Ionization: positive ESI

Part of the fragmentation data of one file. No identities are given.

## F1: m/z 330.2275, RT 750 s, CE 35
mz | I(rel)
85.0292 | 5
109.1026 | 11
113.0611 | 6
127.0772 | 6
141.1297 | 100
142.1331 | 7
144.1042 | 5
151.1143 | 14
155.1071 | 6
157.0523 | 12
170.1289 | 20
187.1367 | 7
272.1462 | 8
272.1648 | 16

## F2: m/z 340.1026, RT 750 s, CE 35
mz | I(rel)
164.0557 | 100

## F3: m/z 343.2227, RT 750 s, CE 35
mz | I(rel)
112.0406 | 38
140.1092 | 27
144.1042 | 61
163.1147 | 33
164.0736 | 28
164.1098 | 21
165.0770 | 29
181.1259 | 38
182.1110 | 26
182.1211 | 65
214.0759 | 46
285.1608 | 26
327.1866 | 57
327.2115 | 100

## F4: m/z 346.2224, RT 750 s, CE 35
mz | I(rel)
139.1139 | 66
144.1043 | 10
157.1251 | 26
171.0684 | 19
185.1103 | 7
185.1209 | 19
203.1321 | 16
242.1372 | 35
242.1529 | 78
269.1456 | 8
287.1366 | 51
287.1572 | 100
288.1606 | 8
328.2152 | 11

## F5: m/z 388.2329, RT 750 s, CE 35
mz | I(rel)
121.1026 | 8
167.1096 | 10
173.0992 | 9
191.1105 | 45
209.1218 | 17
213.0806 | 8
227.1331 | 8
293.1258 | 100
294.1290 | 9
294.1502 | 18
311.1353 | 18
311.1582 | 33
365.1242 | 12
371.2100 | 10

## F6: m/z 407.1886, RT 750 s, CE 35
mz | I(rel)
349.1944 | 100
349.2163 | 5
350.1703 | 6
350.1980 | 11
373.1411 | 3

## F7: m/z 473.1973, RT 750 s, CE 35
mz | I(rel)
195.0603 | 11
239.0866 | 27
265.1023 | 17
283.1128 | 23
287.1464 | 7
309.1285 | 8
371.1652 | 91
372.1686 | 9
411.2223 | 7
429.2329 | 100
433.2043 | 27
453.1910 | 23
455.1866 | 22
473.1967 | 58

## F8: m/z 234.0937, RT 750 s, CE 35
mz | I(rel)
139.0550 | 4
152.0633 | 4
161.0603 | 4
161.0689 | 4
174.0773 | 4
181.0570 | 3
181.0673 | 5
183.0725 | 64
190.0619 | 3
190.0729 | 3
196.0799 | 2
205.0847 | 100
225.0813 | 4
225.0955 | 4

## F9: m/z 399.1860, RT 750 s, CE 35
mz | I(rel)
147.0675 | 11
191.0953 | 12
223.0995 | 13
235.1084 | 7
235.1234 | 10
279.1321 | 7
279.1517 | 10
295.1837 | 8
297.1630 | 9
323.1800 | 13
324.1836 | 8
353.1642 | 100
354.1676 | 8
354.1954 | 13

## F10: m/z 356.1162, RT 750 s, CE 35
mz | I(rel)
116.1085 | 12
276.1477 | 100
313.1163 | 2

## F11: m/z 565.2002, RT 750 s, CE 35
mz | I(rel)
443.1647 | 3
520.2022 | 2
525.1941 | 3
534.1994 | 36
534.7008 | 28
535.2005 | 13
542.1968 | 9
542.6981 | 6
543.2017 | 4
547.1891 | 11
547.6905 | 7
556.1943 | 100
556.6956 | 38
557.1953 | 6

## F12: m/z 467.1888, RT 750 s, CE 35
mz | I(rel)
233.0694 | 10
277.0958 | 11
291.0846 | 11
291.1210 | 10
291.1564 | 33
292.1176 | 27
292.1542 | 100
302.1349 | 10
321.1219 | 11
335.0914 | 9
347.1846 | 9
365.1483 | 79
388.1067 | 52
409.1828 | 60

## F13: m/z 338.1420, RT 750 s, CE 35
mz | I(rel)
258.1746 | 100
259.1778 | 8
259.1953 | 9

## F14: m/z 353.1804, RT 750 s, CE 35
mz | I(rel)
103.0401 | 54
103.0765 | 13
133.0879 | 19
147.0676 | 25
147.1040 | 15
165.1151 | 12
177.1156 | 10
207.1273 | 18
233.1076 | 10
251.1555 | 16
295.1625 | 15
323.1558 | 100
324.1835 | 14
335.1808 | 9

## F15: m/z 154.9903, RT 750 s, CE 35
mz | I(rel)
95.0873 | 2
109.1034 | 2
112.9692 | 3
113.9610 | 100
114.9702 | 3
127.0895 | 2
131.9710 | 3
131.9773 | 8
132.9851 | 4
136.0425 | 2
136.0790 | 3
137.0630 | 4
154.9941 | 6

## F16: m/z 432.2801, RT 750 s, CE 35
mz | I(rel)
415.1716 | 100
416.1491 | 6

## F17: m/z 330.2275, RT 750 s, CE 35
mz | I(rel)
109.1025 | 6
113.0611 | 3
127.0772 | 3
133.1032 | 3
141.1297 | 53
142.1330 | 4
151.1143 | 8
155.1071 | 3
157.0523 | 7
170.1289 | 11
187.1367 | 4
271.1616 | 100
272.1461 | 4
272.1648 | 9

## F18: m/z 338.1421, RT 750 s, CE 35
mz | I(rel)
258.1921 | 100

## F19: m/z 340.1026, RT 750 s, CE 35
mz | I(rel)
164.0227 | 100
164.9613 | 3
322.0244 | 3

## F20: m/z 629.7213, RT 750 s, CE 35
mz | I(rel)
533.2140 | 20
547.1589 | 33
547.2130 | 50
547.7148 | 23
598.6863 | 51
598.7478 | 76
599.1877 | 37
599.2495 | 56
599.7493 | 20
611.6748 | 23
611.7390 | 32
620.6793 | 30
620.7448 | 100
621.2457 | 25

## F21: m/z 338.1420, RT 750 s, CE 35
mz | I(rel)
258.1368 | 100
259.1023 | 14

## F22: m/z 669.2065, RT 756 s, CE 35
mz | I(rel)
385.0985 | 17
385.1302 | 27
403.1074 | 17
403.1418 | 29
445.1150 | 14
445.1548 | 21
471.0924 | 28
471.1358 | 45
499.0956 | 16
501.1011 | 33
501.1479 | 49
543.1612 | 50
561.1177 | 100
562.1773 | 13

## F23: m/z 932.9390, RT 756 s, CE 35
mz | I(rel)
300.1553 | 17
312.1553 | 9
412.2179 | 15
422.2026 | 9
440.2135 | 100
441.2172 | 18
497.2350 | 27
567.2759 | 35
737.3444 | 10
764.3564 | 32
765.3572 | 11
834.3977 | 40
835.4012 | 14
861.4086 | 8

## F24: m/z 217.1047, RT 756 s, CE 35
mz | I(rel)
126.0914 | 31
137.0596 | 6
155.0703 | 7
157.1017 | 6
171.1168 | 8
176.9720 | 15
180.1383 | 100
181.1420 | 15
189.0910 | 6
194.9740 | 13
198.1130 | 10
198.1490 | 29
199.1121 | 12
200.1282 | 7

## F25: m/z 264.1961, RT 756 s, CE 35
mz | I(rel)
130.0530 | 53
162.0592 | 18
190.0444 | 38
190.0555 | 43
246.0697 | 26
246.0870 | 26
246.1042 | 29
246.1772 | 77
246.1936 | 74
247.0784 | 100
247.0942 | 78
247.1149 | 22
248.0833 | 26
248.0999 | 27

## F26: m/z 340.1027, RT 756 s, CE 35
mz | I(rel)
164.0162 | 100
165.0070 | 7

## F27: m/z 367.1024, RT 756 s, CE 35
mz | I(rel)
191.0742 | 100
192.0670 | 3
192.0776 | 7
235.1134 | 3
289.1310 | 3
289.1517 | 5
348.1592 | 2

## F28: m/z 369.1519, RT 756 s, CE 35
mz | I(rel)
163.0030 | 63
181.0142 | 31
193.0421 | 38
193.0536 | 100
194.1162 | 25
194.1274 | 77
217.0367 | 37
260.9810 | 42
260.9987 | 88
278.9905 | 28
279.0100 | 52
341.0650 | 25
351.1255 | 26
351.1536 | 45

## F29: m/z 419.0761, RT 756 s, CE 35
mz | I(rel)
222.0924 | 7
243.0690 | 6
243.1072 | 9
243.1262 | 11
260.0955 | 7
336.0496 | 8
378.0318 | 26
378.0627 | 44
379.0657 | 6
397.0442 | 9
397.0774 | 14
414.0858 | 100
415.0537 | 7
415.0888 | 12

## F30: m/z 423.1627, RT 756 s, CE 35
mz | I(rel)
247.0818 | 27
247.0981 | 62
247.1123 | 28
247.1366 | 26
248.1007 | 6
308.0075 | 5
363.1454 | 19
363.1748 | 33
364.1491 | 21
365.1403 | 85
365.1745 | 100
366.1431 | 10
366.1753 | 12
376.1784 | 6

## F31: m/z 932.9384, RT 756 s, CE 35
mz | I(rel)
300.1549 | 17
412.2189 | 15
422.2032 | 9
440.2135 | 100
441.2163 | 17
497.2349 | 29
567.2768 | 38
568.2788 | 9
737.3450 | 15
764.3569 | 33
765.3598 | 11
834.3972 | 37
835.4004 | 16
861.4093 | 11

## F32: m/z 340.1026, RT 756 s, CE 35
mz | I(rel)
163.9824 | 100
164.9883 | 3

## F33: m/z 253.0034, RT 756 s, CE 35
mz | I(rel)
104.1071 | 2
162.0788 | 1
174.0526 | 3
177.0546 | 3
213.0430 | 2
226.0076 | 10
231.0316 | 2
231.0532 | 5
234.9927 | 4
235.1328 | 3
235.9875 | 4
238.0975 | 3
244.0182 | 3
253.0033 | 100

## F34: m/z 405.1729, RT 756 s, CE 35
mz | I(rel)
210.0872 | 2
229.0474 | 3
229.0869 | 8
229.1409 | 100
230.1442 | 7
291.0525 | 3
306.9204 | 5
307.0965 | 2
325.1078 | 2
345.0656 | 3
346.0732 | 12
387.1062 | 4

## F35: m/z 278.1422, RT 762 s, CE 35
mz | I(rel)
152.0355 | 15
169.0629 | 12
198.0525 | 23
198.0641 | 24
215.0668 | 10
215.0801 | 10
243.0968 | 9
243.1131 | 10
250.9075 | 12
250.9243 | 12
255.9756 | 9
262.0968 | 75
262.1119 | 100
262.1276 | 84

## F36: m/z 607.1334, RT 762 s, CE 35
mz | I(rel)
331.0077 | 10
383.0782 | 12
391.0322 | 14
395.0789 | 8
409.0239 | 18
419.0804 | 8
427.0704 | 9
439.0714 | 19
440.0746 | 11
465.1068 | 7
482.0880 | 7
499.0493 | 68
499.0960 | 100
500.0998 | 12

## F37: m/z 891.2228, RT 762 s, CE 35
mz | I(rel)
409.0236 | 16
409.0584 | 29
411.0388 | 11
411.0739 | 16
439.0322 | 38
439.0711 | 60
481.0393 | 26
481.0845 | 38
499.0490 | 68
499.0957 | 100
500.0990 | 9
607.0222 | 12
608.1007 | 49
608.1643 | 70

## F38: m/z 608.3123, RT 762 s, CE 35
mz | I(rel)
371.2405 | 2
415.2688 | 100
415.2967 | 6
416.2360 | 9

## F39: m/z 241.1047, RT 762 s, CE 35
mz | I(rel)
89.0599 | 21
130.0500 | 31
133.0860 | 25
134.0892 | 32
135.0999 | 18
162.0550 | 100
179.1044 | 26
196.0969 | 16
212.0705 | 21
213.0786 | 26
213.1019 | 16
217.9716 | 18
223.0958 | 54
223.1331 | 24

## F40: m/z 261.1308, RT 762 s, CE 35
mz | I(rel)
180.9809 | 67
198.9912 | 51
200.9703 | 46
214.9864 | 51
216.1130 | 91
219.8979 | 70
232.9971 | 90
233.1646 | 87
237.9083 | 100
238.0049 | 31
242.9814 | 69
243.1012 | 94
243.1223 | 98
243.1377 | 27

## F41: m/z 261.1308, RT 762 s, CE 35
mz | I(rel)
180.9806 | 10
182.0809 | 7
200.9703 | 8
214.9860 | 8
216.1014 | 9
216.1131 | 19
219.8978 | 13
232.9971 | 14
233.1286 | 8
233.1647 | 30
237.9084 | 20
242.9812 | 11
243.1013 | 100
243.1234 | 11

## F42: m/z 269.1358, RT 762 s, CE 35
mz | I(rel)
99.0550 | 14
136.0616 | 22
207.1354 | 16
225.1464 | 26
226.0526 | 28
233.1171 | 37
239.1486 | 14
247.0255 | 20
251.1271 | 100
251.2006 | 24
252.0077 | 17
252.0655 | 17
252.1233 | 15
253.0840 | 14

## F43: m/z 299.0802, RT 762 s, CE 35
mz | I(rel)
136.0616 | 3
182.0481 | 11
237.0797 | 2
254.0597 | 2
255.0903 | 3
281.0695 | 80
282.0729 | 6
282.1340 | 2
283.1749 | 17
299.0801 | 100

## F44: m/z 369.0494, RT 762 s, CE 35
mz | I(rel)
180.9845 | 19
193.1249 | 23
198.9957 | 31
217.0072 | 20
233.0026 | 34
251.0140 | 25
260.9990 | 100
280.0136 | 18
297.0001 | 19
297.0217 | 35
302.0274 | 31
341.0390 | 50
359.0485 | 39
359.0769 | 66

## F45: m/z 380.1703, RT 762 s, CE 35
mz | I(rel)
136.0777 | 100
169.1084 | 23
187.1005 | 7
187.1116 | 9
195.0693 | 36
203.0602 | 6
203.0723 | 14
204.0756 | 6
205.0757 | 12
205.0881 | 28
215.1076 | 7
348.1559 | 5
362.1434 | 5
362.1735 | 7

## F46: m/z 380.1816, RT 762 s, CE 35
mz | I(rel)
120.0825 | 11
166.0894 | 41
187.1008 | 100
188.1150 | 12
215.0943 | 19
216.1110 | 10
271.9737 | 18
271.9928 | 36
339.0004 | 19
339.0269 | 35
357.0080 | 11
357.0375 | 21
362.1540 | 18
362.1831 | 33

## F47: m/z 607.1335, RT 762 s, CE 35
mz | I(rel)
331.0077 | 14
383.0781 | 17
390.9996 | 12
391.0322 | 20
395.0788 | 11
409.0238 | 19
411.0393 | 11
411.0747 | 17
415.2691 | 18
419.0802 | 12
427.0704 | 11
440.0746 | 15
499.0492 | 100
500.0999 | 15

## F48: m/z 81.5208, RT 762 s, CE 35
mz | I(rel)
56.9651 | 100
67.5099 | 19
70.0126 | 11
76.5155 | 24
79.0182 | 66

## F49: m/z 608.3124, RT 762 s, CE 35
mz | I(rel)
415.2689 | 100
415.2969 | 5

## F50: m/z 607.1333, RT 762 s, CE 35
mz | I(rel)
331.0076 | 16
383.0467 | 12
383.0780 | 20
391.0322 | 22
395.0787 | 13
409.0237 | 29
411.0392 | 13
411.0747 | 15
415.2689 | 62
419.0802 | 13
427.0702 | 13
439.0713 | 100
440.0746 | 16
500.0998 | 18

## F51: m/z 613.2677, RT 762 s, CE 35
mz | I(rel)
437.1699 | 100

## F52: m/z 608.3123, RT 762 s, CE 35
mz | I(rel)
221.1432 | 6
309.1997 | 7
327.1864 | 8
327.2114 | 14
371.2099 | 7
371.2401 | 13
397.2576 | 7
416.2363 | 13
416.2717 | 100
440.0747 | 7
500.0525 | 6
500.0996 | 10
573.2429 | 12
573.3001 | 19

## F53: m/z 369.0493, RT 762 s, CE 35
mz | I(rel)
180.9845 | 5
193.1127 | 4
193.1243 | 5
198.9957 | 7
217.0071 | 5
233.0026 | 8
251.0139 | 6
260.9988 | 6
279.0101 | 100
280.0136 | 4
297.0217 | 8
302.0273 | 7
359.0484 | 9
359.0768 | 16

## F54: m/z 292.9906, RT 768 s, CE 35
mz | I(rel)
234.0073 | 29
248.0342 | 16
251.9640 | 16
252.0182 | 55
269.9263 | 23
269.9743 | 98
269.9907 | 61
270.0287 | 16
274.0927 | 22
274.1080 | 24
275.1081 | 17
275.1261 | 33
287.9849 | 87
292.9904 | 100

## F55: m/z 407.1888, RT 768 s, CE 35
mz | I(rel)
349.1672 | 100
350.1705 | 3
350.1981 | 14

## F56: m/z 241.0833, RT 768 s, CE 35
mz | I(rel)
103.0410 | 2
168.0497 | 2
190.0619 | 10
212.0740 | 94
212.0869 | 100

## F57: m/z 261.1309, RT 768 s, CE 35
mz | I(rel)
137.0993 | 34
165.0953 | 72
182.0759 | 37
182.0861 | 41
183.0962 | 92
183.1066 | 100
201.1060 | 94
201.1180 | 91
215.0800 | 25
237.9004 | 76
237.9161 | 76
243.0954 | 35
255.9103 | 39
255.9275 | 40

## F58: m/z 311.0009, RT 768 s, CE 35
mz | I(rel)
164.0375 | 7
231.0629 | 77
232.0665 | 7
247.0388 | 8
265.0496 | 7
269.9740 | 34
287.9848 | 100
288.9006 | 25
288.9877 | 9
292.9904 | 17
293.1359 | 17
294.1113 | 8
305.9955 | 17
311.0006 | 32

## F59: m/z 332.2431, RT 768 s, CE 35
mz | I(rel)
135.1187 | 35
144.1041 | 8
146.0623 | 5
153.1298 | 100
154.1332 | 8
157.0523 | 5
171.1411 | 8
174.0581 | 27
256.1691 | 50
273.1771 | 7
275.0984 | 8
275.1177 | 15
314.0935 | 4
314.1517 | 4

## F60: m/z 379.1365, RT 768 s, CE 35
mz | I(rel)
175.1149 | 5
187.1004 | 5
202.0511 | 7
203.0602 | 43
203.0722 | 100
204.0753 | 7
215.1068 | 5
271.9924 | 7
319.1444 | 6
320.1259 | 7
320.1500 | 12
321.1165 | 15
321.1412 | 20
356.0310 | 10
